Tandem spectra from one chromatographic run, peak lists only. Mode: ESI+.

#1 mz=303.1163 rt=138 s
93.0315|6; 94.0440|6; 122.0544|6; 125.0564|6; 137.0599|100; 138.0633|14; 145.0902|7; 147.1158|6; 151.0720|6; 157.1347|6; 159.0917|6; 160.0269|6; 166.0751|6; 167.0641|11; 171.1142|6; 181.0566|7; 182.0488|7; 183.0606|7; 183.0976|6; 185.0770|10; 194.2197|6; 234.0743|6; 274.0821|9; 282.0684|8; 284.1465|7; 285.1050|7; 287.1436|9; 291.0758|8

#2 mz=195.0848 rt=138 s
97.0438|18; 107.0492|58; 110.1269|17; 111.0268|40; 128.0183|42; 132.0901|48; 133.1030|49; 135.0480|38; 137.0747|34; 138.0648|100; 145.0207|46; 148.9756|39; 151.0353|41; 153.9452|48; 160.9876|34; 161.0179|58; 163.0751|40; 172.0762|79; 177.0539|81; 178.9719|24; 179.0164|21; 179.0750|46; 179.1016|31; 180.0163|62; 184.0630|46

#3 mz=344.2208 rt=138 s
89.0578|14; 95.0504|8; 105.0304|9; 110.0367|7; 133.0858|22; 153.0529|17; 163.0768|13; 166.0900|7; 177.1107|14; 181.0458|8; 183.1030|9; 184.0738|8; 185.0816|100; 187.1023|10; 193.0548|9; 211.1371|7; 214.1175|9; 223.0772|7; 246.2470|8; 263.0326|7; 277.0735|10; 314.2315|8; 326.1099|8; 327.0787|7; 327.1291|8; 327.2029|49; 328.2086|14; 329.2004|8

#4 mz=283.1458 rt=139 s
81.0455|32; 81.0742|28; 89.0552|25; 97.1034|33; 131.1083|31; 134.0346|23; 151.0793|31; 163.0345|22; 180.0697|21; 181.1236|21; 185.0789|29; 187.1132|20; 189.1168|22; 195.1360|26; 199.0561|20; 205.0792|23; 219.0705|29; 221.1107|37; 223.8180|25; 243.1431|23; 247.1598|22; 249.1444|31; 253.0892|25; 255.0885|31; 259.0645|26; 259.9943|28; 267.1674|25; 283.1472|100

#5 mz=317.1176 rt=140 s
91.0400|16; 97.0271|16; 102.0936|18; 123.0413|16; 137.0631|16; 167.0723|32; 169.1282|17; 175.0784|18; 178.0619|17; 182.0585|16; 185.0727|26; 186.0854|19; 193.1310|16; 194.0573|100; 195.0673|26; 195.1025|25; 197.0800|65; 204.0863|19; 209.0797|94; 210.0826|16; 227.0872|33; 251.0847|16; 259.0674|26; 264.0980|16; 281.1032|16; 299.1048|16; 306.1274|16; 315.2057|17

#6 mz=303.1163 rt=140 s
85.0279|28; 113.0554|29; 114.0586|23; 122.0367|27; 128.0497|27; 137.0605|100; 138.0611|41; 141.0527|22; 143.1153|37; 144.1160|30; 158.9962|40; 172.1179|22; 183.0759|31; 185.0804|23; 201.0094|23; 202.0492|36; 221.0957|22; 224.1037|27; 238.0400|25; 239.0482|22; 241.0835|24; 243.2328|27; 267.1346|29; 270.0669|26; 273.1043|28; 275.1075|28; 280.0447|25; 299.0994|23

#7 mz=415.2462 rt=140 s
89.0587|86; 105.1201|44; 115.0384|53; 133.0866|100; 134.0903|48; 177.1082|93; 183.1109|45; 184.0716|44; 185.0876|43; 203.1499|53; 204.0628|48; 219.0585|42; 221.1386|82; 222.1416|85; 247.0219|51; 264.0791|46; 283.1182|43; 283.1695|42; 318.2128|42; 332.1043|43; 333.0952|42; 341.0645|44; 349.1876|73; 371.2333|48; 387.0314|42; 412.8595|54; 413.1224|42; 413.1588|46

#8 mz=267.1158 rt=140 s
86.0956|19; 121.0581|18; 124.0545|20; 141.0952|20; 173.0932|15; 175.0047|16; 181.0564|17; 182.0647|19; 184.1087|15; 185.0795|14; 185.1011|20; 205.0847|20; 207.0297|25; 207.1076|22; 209.1189|17; 211.0762|22; 215.0211|16; 223.0769|16; 227.2040|15; 230.0750|15; 234.9915|18; 235.1044|16; 243.0591|19; 243.1490|20; 247.0938|27; 249.1473|22; 255.0278|22; 267.1184|100

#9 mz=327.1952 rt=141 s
87.0438|8; 89.0585|100; 91.0723|9; 109.1037|11; 123.1143|8; 127.0338|10; 133.0859|97; 134.0883|15; 151.0964|8; 153.0919|8; 155.1054|9; 165.0543|13; 177.1123|55; 178.1133|12; 211.1370|10; 219.9786|9; 220.0849|10; 221.1363|12; 239.1501|28; 240.1605|8; 256.1193|8; 259.0612|9; 259.1957|9; 264.1666|9; 268.0691|8; 275.0581|8; 283.1826|12; 285.2855|13

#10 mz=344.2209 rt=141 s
89.0593|21; 121.0253|4; 123.0856|5; 133.0851|32; 134.0865|4; 146.0578|5; 153.0529|15; 154.0634|4; 163.0729|6; 177.1121|13; 181.0913|7; 183.0770|5; 185.0792|36; 197.0908|5; 221.1368|5; 239.1513|5; 240.1442|5; 243.1709|4; 256.0046|4; 282.0902|5; 283.1763|8; 304.0890|4; 311.1239|4; 315.0610|4; 326.1842|4; 327.2009|100; 328.2073|16; 334.8557|5

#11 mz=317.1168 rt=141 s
153.0537|22; 163.0365|33; 165.0565|15; 166.0617|23; 167.0695|30; 179.0367|41; 179.0625|21; 181.0844|33; 182.0554|34; 185.0791|30; 194.0565|83; 195.0626|26; 197.0799|87; 198.0819|24; 203.0728|17; 209.0798|100; 210.0798|27; 221.0816|16; 227.0909|64; 235.1005|19; 251.0906|21; 253.1085|19; 263.0956|48; 264.0937|17; 281.1026|35; 282.1091|28; 299.1217|16; 317.1214|18

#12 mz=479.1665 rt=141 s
133.0484|11; 167.0680|19; 168.0700|13; 169.0495|12; 170.0568|12; 177.0560|10; 178.0616|17; 182.0551|24; 184.0682|12; 185.0799|71; 186.0864|10; 194.0577|49; 197.0807|48; 209.0798|79; 210.0809|12; 221.0766|10; 225.0791|11; 227.0913|100; 228.0940|21; 235.0878|12; 251.0925|22; 257.0916|11; 263.0903|35; 281.1042|61; 282.1034|18; 299.1107|20; 317.1212|16; 341.1215|16

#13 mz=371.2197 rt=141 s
89.0570|19; 90.0609|16; 129.0630|15; 133.0867|59; 141.0504|17; 147.0505|18; 167.1051|18; 177.1102|32; 184.1358|16; 185.0768|17; 203.0321|17; 207.1449|17; 211.0849|15; 212.0953|17; 213.0383|17; 215.0299|23; 237.2485|18; 239.0514|16; 256.0842|15; 277.0719|16; 279.0466|17; 281.0850|20; 283.0537|17; 284.1833|16; 286.0720|20; 321.1094|17; 327.2033|48; 371.2246|100

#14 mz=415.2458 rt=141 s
85.0279|27; 89.0567|26; 104.1070|27; 109.1120|23; 133.0849|100; 164.9842|21; 168.0687|27; 172.0605|21; 177.1117|40; 185.0877|21; 205.0933|25; 208.0999|29; 215.1496|23; 220.9538|23; 229.0829|33; 230.0388|22; 231.0058|22; 235.0953|25; 238.0370|26; 241.0210|25; 253.1182|26; 294.1123|22; 309.1926|22; 323.0131|28; 327.2134|23; 353.1816|22; 391.8704|28; 395.0642|26

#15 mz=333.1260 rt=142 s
82.0664|17; 95.0833|16; 120.0704|17; 122.0346|24; 137.0584|100; 137.0773|16; 149.0605|15; 151.0377|19; 152.0520|23; 167.0710|99; 168.0696|24; 173.1325|17; 179.0669|19; 212.0750|16; 235.0878|21; 239.0206|16; 242.0889|18; 247.0001|20; 249.0311|18; 276.0823|17; 278.1198|18; 293.1438|16; 296.8766|18; 301.1095|18; 303.1214|28; 303.1448|17; 309.0106|16; 331.1336|21

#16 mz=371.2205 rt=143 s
89.0577|40; 130.0713|20; 133.0854|100; 145.0301|22; 159.9790|27; 161.0557|22; 170.0749|23; 177.1129|80; 182.0540|25; 185.0802|43; 196.0711|19; 197.0785|23; 200.9728|23; 210.0163|20; 217.0952|26; 221.1422|38; 223.0741|21; 233.0430|19; 245.1113|20; 245.1549|23; 265.1022|25; 287.0860|25; 291.0789|19; 293.0347|23; 295.0619|24; 324.1157|21; 327.2092|28; 369.1460|22

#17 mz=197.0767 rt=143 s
81.0669|23; 88.0176|31; 95.0503|30; 97.0300|24; 108.0501|22; 109.1057|29; 109.9931|15; 123.0439|25; 123.9681|33; 124.0789|16; 125.0553|32; 129.0630|32; 140.0452|22; 146.0458|26; 151.0382|100; 151.1134|26; 152.0421|18; 153.0574|30; 155.0669|30; 157.0622|24; 157.0972|21; 164.0728|8; 167.0356|36; 173.9767|11; 179.0716|55; 180.0829|20; 181.0912|23; 182.0540|26

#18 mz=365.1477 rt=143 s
102.0474|47; 131.0467|38; 133.0861|47; 144.1160|39; 165.0660|47; 166.9971|34; 167.0699|100; 167.1591|60; 168.0726|39; 183.0274|42; 191.0732|34; 196.0851|43; 207.0704|34; 223.0859|35; 252.1280|43; 259.1444|35; 262.9968|36; 267.1081|41; 279.1496|39; 283.0469|43; 302.1118|44; 321.0344|57; 327.2224|40; 338.0755|40; 344.1331|45; 345.1306|72; 349.2061|36; 363.1656|68

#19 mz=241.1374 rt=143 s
84.0423|31; 95.0677|24; 109.0641|28; 113.0617|25; 137.0933|23; 141.0858|22; 143.1095|26; 147.0432|24; 149.1188|24; 153.0869|24; 167.1077|30; 181.1180|30; 182.0352|27; 182.0889|28; 194.1252|31; 197.1315|100; 198.0912|25; 204.9508|23; 213.0760|24; 220.0405|25; 223.0562|37; 223.1333|26; 225.0492|41; 225.1199|23; 225.1467|31; 231.0995|26; 239.0520|26; 239.1160|28

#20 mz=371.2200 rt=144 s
83.0482|30; 87.0493|34; 89.0590|89; 90.0687|24; 105.0711|24; 133.0867|100; 137.0703|23; 177.0139|27; 177.1087|79; 185.0848|26; 186.0554|27; 201.1194|24; 205.0853|26; 209.0830|35; 220.0640|25; 221.1373|23; 224.1274|25; 227.0989|24; 264.0402|26; 281.1881|28; 283.1841|38; 288.0747|27; 318.0541|28; 327.1929|42; 328.0616|28; 328.2166|27; 352.1277|26; 353.1181|24

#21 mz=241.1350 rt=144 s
85.0994|63; 97.0672|60; 99.0458|52; 99.0835|62; 107.0552|59; 123.0810|51; 144.1111|47; 146.1034|48; 167.0613|53; 168.1176|51; 174.0528|65; 181.0376|55; 187.0803|44; 192.0399|54; 192.0978|47; 195.0913|100; 195.1385|45; 197.0420|46; 197.1091|44; 201.0404|45; 207.0731|63; 207.1365|46; 213.0643|49; 217.1215|49; 223.1252|86; 225.1745|55; 234.1196|50; 235.0798|51

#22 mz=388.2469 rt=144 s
89.0584|26; 95.0810|18; 123.0799|16; 133.0836|66; 149.0947|31; 151.0962|17; 151.1550|19; 156.0685|17; 163.1113|25; 171.1296|20; 177.0486|26; 177.1213|19; 189.1262|18; 190.1004|19; 207.1369|100; 208.1354|20; 209.1489|30; 229.0685|16; 230.0718|19; 239.1682|18; 278.0399|18; 299.1164|16; 326.2365|20; 328.0868|19; 348.1318|17; 371.2274|77; 372.2357|40; 378.6512|18

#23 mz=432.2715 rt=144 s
89.0626|31; 90.0589|35; 121.0865|45; 123.0788|31; 133.0831|61; 139.0435|44; 177.0536|32; 177.1058|55; 185.1675|32; 189.0618|35; 189.1302|32; 196.0432|32; 218.0668|40; 225.1058|36; 228.1288|33; 233.1735|36; 235.0280|31; 251.1523|40; 274.0883|31; 309.1993|33; 321.0663|35; 321.1234|44; 332.1331|33; 343.1331|34; 361.0232|34; 389.1838|34; 415.2531|100; 416.2577|56

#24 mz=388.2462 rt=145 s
79.0529|17; 89.0575|30; 95.0852|44; 113.0592|29; 133.0860|53; 151.0670|16; 151.1517|29; 163.1099|30; 163.1437|17; 165.0660|16; 165.1234|24; 177.1138|26; 179.1388|18; 188.0672|16; 189.1315|16; 207.0650|16; 207.1386|90; 208.1393|36; 222.0921|19; 225.1466|29; 243.0605|22; 280.1148|22; 290.1053|19; 327.1948|24; 371.2292|100; 371.2913|20; 372.2248|21; 388.2519|71

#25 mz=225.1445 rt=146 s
99.0412|28; 101.9469|26; 123.0789|27; 123.1179|44; 126.9688|33; 139.0366|29; 142.9786|28; 146.0266|35; 147.0433|34; 147.0795|30; 165.1453|32; 174.0135|29; 176.0410|28; 179.0056|27; 181.0428|26; 182.1051|33; 193.0453|34; 195.0358|32; 195.0748|28; 201.1393|28; 205.0848|33; 207.0658|35; 207.1376|100; 208.1421|43; 209.0772|31; 209.1290|33; 214.0766|33; 225.1478|85

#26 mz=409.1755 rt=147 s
97.0241|60; 100.0467|65; 120.0834|56; 125.9772|63; 167.0819|69; 183.0732|70; 183.0974|63; 185.0451|55; 209.0777|100; 211.0877|65; 219.0733|59; 223.1003|66; 250.0686|54; 255.0469|60; 259.0643|54; 269.0724|60; 273.0252|66; 274.0719|73; 279.1495|55; 281.0415|63; 296.9863|54; 313.0611|72; 319.0690|66; 323.0702|70; 347.1672|60; 362.1247|74; 402.6518|57; 407.3499|65

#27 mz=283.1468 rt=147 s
93.0699|14; 107.0841|12; 151.1037|11; 153.0869|12; 155.1500|13; 160.0872|11; 174.9625|11; 185.0010|10; 185.1255|11; 197.1260|14; 209.1174|11; 223.0948|13; 225.0432|10; 235.0647|12; 243.1087|12; 243.2305|12; 245.0334|11; 248.1587|11; 259.0322|10; 261.0638|11; 265.1467|20; 266.1531|12; 267.1169|14; 267.1497|11; 273.0087|10; 274.0653|12; 281.0048|11; 283.1499|100

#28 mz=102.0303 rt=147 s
76.9803|13; 79.0167|100; 84.0397|11; 84.9625|9; 88.0211|80; 91.0286|12; 91.0704|4; 91.0913|3; 97.0270|31; 100.0337|22; 100.1363|6

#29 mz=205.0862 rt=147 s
97.0613|31; 123.0789|51; 123.1208|41; 124.0856|37; 130.9988|35; 139.0554|43; 141.0885|42; 144.9582|34; 145.9279|41; 159.9689|30; 160.0620|55; 161.0683|48; 162.0726|57; 165.0865|38; 168.0790|32; 171.1011|29; 171.1193|32; 177.0034|46; 182.1238|55; 183.0760|100; 185.0876|43; 186.0772|46; 187.0944|42; 187.1811|42; 188.1026|34; 189.0537|38; 192.0372|66; 194.0670|47

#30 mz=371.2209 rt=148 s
87.0429|6; 89.0598|21; 133.0855|36; 134.0896|6; 177.1128|11; 179.1093|4; 184.1114|4; 193.0452|4; 202.0095|4; 221.1366|8; 224.0381|5; 239.1432|4; 249.0718|5; 257.0691|4; 263.0483|4; 265.1607|10; 283.1776|7; 284.1126|4; 284.1740|6; 309.0489|4; 309.1938|4; 318.0544|5; 319.0660|4; 326.0497|5; 327.1925|8; 328.2062|5; 365.1341|5; 371.2258|100

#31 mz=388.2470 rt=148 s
85.0242|5; 89.0591|19; 95.0832|10; 96.0915|5; 123.0786|7; 133.0850|26; 135.1144|5; 149.0970|13; 154.0932|5; 161.1293|10; 163.1106|7; 163.1385|5; 175.0362|5; 177.1127|8; 183.1135|5; 189.1263|5; 207.0644|11; 207.1377|29; 208.1392|11; 209.1513|6; 214.0474|5; 221.1357|10; 239.1528|5; 254.1465|5; 291.0788|5; 371.2271|100; 371.2966|5; 388.2524|43

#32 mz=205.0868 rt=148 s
95.0832|4; 109.0683|5; 114.9722|3; 119.0453|4; 119.0844|5; 123.0369|4; 123.0810|4; 141.0928|4; 142.0875|4; 145.0181|6; 148.0101|4; 148.0547|5; 150.0266|5; 151.0327|4; 161.0638|4; 163.9326|3; 163.9759|5; 175.0862|4; 179.1413|4; 181.0671|3; 181.8231|6; 183.0772|21; 184.0720|4; 187.0939|7; 189.0419|7; 193.0700|4; 203.0617|6; 205.0895|100

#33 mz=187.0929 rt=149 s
83.0827|35; 91.0552|32; 95.0829|34; 105.0568|32; 115.9860|23; 118.9389|40; 123.0797|100; 128.8889|32; 129.9689|37; 131.9710|30; 134.0621|39; 141.0884|41; 145.0660|36; 145.0996|26; 145.9279|28; 146.9611|30; 151.0767|36; 153.0868|33; 153.9623|34; 156.9624|24; 163.9645|27; 169.0246|21; 169.0857|86; 170.0950|24; 173.0512|18; 178.0402|32; 182.9950|34; 187.0966|74

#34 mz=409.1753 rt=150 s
85.0261|53; 125.0386|53; 145.0997|57; 163.0675|51; 171.0387|55; 205.0905|73; 207.0218|64; 209.0744|100; 210.1278|62; 220.0672|64; 231.0180|54; 247.0630|51; 251.0769|66; 254.0913|51; 264.0017|58; 265.1250|65; 278.1066|52; 279.0799|69; 294.1431|63; 297.0620|52; 317.0531|52; 331.0825|61; 349.1802|67; 370.0645|49; 391.1047|67; 394.2538|52; 400.1360|49; 407.1802|81

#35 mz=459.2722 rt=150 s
89.0597|54; 117.0926|22; 123.0436|23; 131.0673|38; 133.0858|100; 167.1026|21; 177.1121|50; 183.0249|19; 209.0700|20; 210.1434|19; 214.1350|20; 215.0242|19; 223.1485|19; 227.0860|20; 241.0064|20; 250.1317|24; 266.0364|20; 270.1096|21; 283.1878|20; 297.2472|22; 309.0982|23; 328.1413|20; 393.2047|39; 397.0407|25; 400.1400|20; 409.2001|22; 415.2510|28; 435.0896|22

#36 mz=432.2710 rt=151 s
85.0261|16; 89.0587|34; 102.0534|21; 133.0847|37; 135.0943|18; 136.1140|19; 159.0013|21; 166.1007|17; 167.0692|19; 175.1022|18; 177.1130|32; 189.0593|18; 194.0504|20; 194.1392|18; 213.1604|18; 222.1463|20; 239.9786|16; 249.1178|22; 259.0815|16; 265.9585|19; 268.1189|18; 281.0683|18; 290.0240|17; 303.0814|18; 354.0878|17; 387.8426|22; 415.2572|100; 416.2560|46

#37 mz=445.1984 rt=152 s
85.0260|5; 111.0444|6; 119.0844|4; 151.0742|6; 158.1078|4; 159.1154|7; 167.1031|7; 169.0929|6; 187.1129|6; 189.0947|5; 193.0893|4; 194.0828|9; 211.1071|7; 217.1199|12; 238.1873|4; 240.1295|4; 247.1360|35; 249.1409|5; 265.1435|100; 265.1940|4; 266.1473|24; 282.0532|4; 283.1585|5; 351.1201|4; 422.0942|4; 427.2249|4; 442.6984|5; 445.2042|5

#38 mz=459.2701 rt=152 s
87.0400|20; 89.0598|44; 131.0703|20; 133.0500|24; 133.0848|100; 134.0892|21; 139.1116|21; 177.1105|75; 198.9997|21; 208.0326|21; 209.0735|20; 217.1186|20; 219.1262|24; 221.1406|27; 222.1030|21; 223.1393|22; 245.0083|20; 257.1393|21; 267.0955|23; 267.1540|21; 278.1328|22; 300.1190|25; 353.2416|20; 387.1135|25; 393.0540|23; 393.1989|22; 415.2556|41; 421.2482|21

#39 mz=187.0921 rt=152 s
81.0687|12; 95.0842|36; 105.0701|15; 109.0641|12; 123.0794|75; 123.1164|11; 124.0846|13; 125.0963|13; 125.9861|12; 126.0285|11; 127.1190|11; 133.0983|11; 134.0667|12; 135.9444|13; 141.0904|30; 143.1047|12; 149.0944|17; 150.0291|17; 151.0764|32; 152.0715|14; 163.0953|12; 163.9411|15; 163.9652|13; 169.0830|45; 170.1131|12; 171.0951|12; 181.9519|13; 187.0954|100

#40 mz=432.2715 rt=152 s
89.0592|14; 109.0662|14; 133.0858|38; 151.0424|16; 158.0614|13; 177.1173|21; 185.0713|13; 195.0190|15; 202.0689|16; 207.0187|14; 211.0761|15; 253.1180|15; 267.1247|15; 284.0858|12; 309.0804|14; 320.0971|14; 321.0699|13; 337.0953|14; 339.1190|14; 371.2224|23; 373.1065|12; 373.1817|15; 374.0836|12; 383.1647|13; 413.1407|14; 415.2532|100; 418.1657|13; 425.1199|13

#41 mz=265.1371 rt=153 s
95.0463|61; 97.0985|58; 111.0350|46; 123.0810|45; 130.0869|45; 147.0794|46; 159.0808|98; 159.1141|51; 160.1174|52; 174.0974|49; 175.0678|55; 190.9713|45; 201.1279|100; 202.0576|47; 206.0852|54; 212.0343|50; 223.1364|54; 228.0777|54; 229.1219|53; 231.0994|45; 235.1009|48; 244.0832|44; 246.0874|78; 247.1386|52; 249.1172|80; 253.0633|67; 254.0434|62; 263.0871|56

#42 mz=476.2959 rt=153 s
116.0696|28; 133.0849|76; 139.0378|35; 163.0394|30; 180.9894|27; 209.0482|26; 221.1469|27; 251.1268|27; 269.1126|27; 278.0299|28; 291.1097|25; 293.0909|25; 294.8293|33; 326.1071|32; 327.1143|37; 344.0923|25; 346.1406|28; 348.1319|25; 354.2223|25; 361.1140|24; 364.4499|29; 382.1214|25; 407.0325|26; 459.2823|100; 459.3552|27; 461.2895|39; 473.2469|31; 474.1979|28

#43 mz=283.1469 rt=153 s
95.0444|19; 98.9726|25; 111.0455|18; 115.0844|32; 123.0833|24; 131.1059|20; 138.0994|21; 143.0428|18; 155.1103|17; 158.0815|18; 163.0572|17; 170.0665|17; 173.0905|17; 182.0567|18; 185.0876|21; 203.1001|18; 211.0964|20; 227.0770|18; 229.1220|19; 235.0738|18; 243.2328|18; 248.1367|25; 251.0901|100; 259.0659|20; 260.0931|19; 263.0875|21; 265.1390|53; 267.1680|22

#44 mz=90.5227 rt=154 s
79.0165|82; 80.5427|15; 85.8575|8; 88.0204|100; 88.4232|5; 90.5223|46

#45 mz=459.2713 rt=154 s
89.0598|86; 95.0813|23; 121.0624|35; 133.0867|100; 134.0460|19; 134.0939|23; 135.0895|23; 175.0936|26; 177.1105|74; 178.1159|19; 191.1089|32; 221.1387|46; 222.0141|19; 222.1481|20; 249.1566|23; 255.1168|21; 275.1221|24; 327.0999|31; 341.1232|20; 345.1823|20; 359.1803|23; 371.2214|25; 393.2148|20; 407.1812|24; 411.0941|19; 415.2545|41; 456.7910|26; 457.2250|24

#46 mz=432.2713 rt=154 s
87.0456|20; 90.0609|16; 133.0840|64; 134.0828|17; 137.0548|17; 143.9559|17; 169.0195|18; 178.1066|17; 194.9774|21; 219.0614|24; 221.0424|19; 221.1509|35; 234.0801|17; 235.0952|17; 241.0896|18; 267.0662|17; 267.1736|19; 271.0916|21; 290.0916|18; 303.0846|20; 327.2213|26; 335.1360|20; 354.1288|19; 378.3647|18; 400.1158|18; 405.2077|18; 415.2541|100; 416.2607|80

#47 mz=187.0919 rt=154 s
81.0812|24; 95.0819|40; 97.0652|15; 113.0575|19; 118.9671|18; 123.0825|50; 124.0900|18; 127.0921|22; 128.0227|22; 129.1036|15; 135.0363|24; 141.0908|70; 145.0996|15; 145.9688|19; 151.0743|23; 153.0425|22; 155.0384|19; 157.9914|18; 163.9428|22; 163.9708|23; 166.0365|20; 169.0860|53; 170.1210|16; 172.9047|23; 174.8809|22; 181.9734|15; 184.0871|15; 187.0952|100

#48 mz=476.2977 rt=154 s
89.0570|27; 129.0535|24; 131.0512|24; 133.0895|27; 155.0483|25; 163.0623|23; 187.1348|23; 220.0552|23; 251.1224|42; 252.0963|25; 257.1713|25; 279.1229|23; 289.0992|24; 291.0857|25; 291.1230|24; 292.0746|41; 293.1777|23; 307.1136|28; 367.0992|41; 382.1526|26; 386.0531|25; 395.1352|26; 446.1305|24; 459.2773|100; 459.3979|25; 460.2831|23; 462.0985|24; 474.2343|26

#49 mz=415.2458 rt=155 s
89.0591|34; 90.0644|5; 131.0680|8; 133.0859|100; 134.0875|10; 135.0895|5; 151.1012|9; 160.1300|6; 175.0955|18; 177.1113|29; 178.1192|13; 203.0578|6; 221.1371|16; 223.0859|6; 237.1503|5; 239.1436|8; 249.1202|5; 264.9693|5; 265.1628|8; 283.1711|10; 290.0950|6; 294.0951|6; 327.2007|17; 332.0970|5; 371.2242|11; 390.1386|6; 397.2714|6; 413.7293|5

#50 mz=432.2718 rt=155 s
89.0601|7; 113.0596|5; 133.0843|39; 134.0908|11; 177.1110|14; 196.1185|5; 205.0904|4; 210.0567|4; 219.0202|4; 221.1363|8; 223.1424|4; 227.0480|4; 227.1112|8; 244.0188|4; 250.0717|4; 266.1668|5; 291.1162|5; 323.0881|4; 337.0260|4; 351.0755|4; 372.2191|4; 375.1314|4; 399.2166|4; 415.2547|100; 416.2638|17; 417.2537|6; 418.2544|4; 430.6503|4

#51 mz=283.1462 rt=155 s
98.9766|17; 109.1015|14; 115.0854|13; 119.0171|24; 123.0833|13; 139.0999|14; 152.0740|13; 159.1142|13; 179.0188|14; 189.1139|14; 195.0191|13; 199.1177|13; 205.1160|19; 214.0882|13; 215.0561|21; 225.1119|13; 227.0787|16; 229.0497|16; 237.0278|23; 247.1300|29; 247.1689|16; 251.0867|100; 253.0959|13; 259.0752|13; 260.0851|21; 265.1355|37; 267.1736|15; 268.0722|15

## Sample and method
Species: Homo sapiens
MS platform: maXis
Extract: ethanol-water (1:1)
Time: 4 months after first collection (Time2)
Method: maXis Impact, ESI positive
Material: hand skin swab
Title: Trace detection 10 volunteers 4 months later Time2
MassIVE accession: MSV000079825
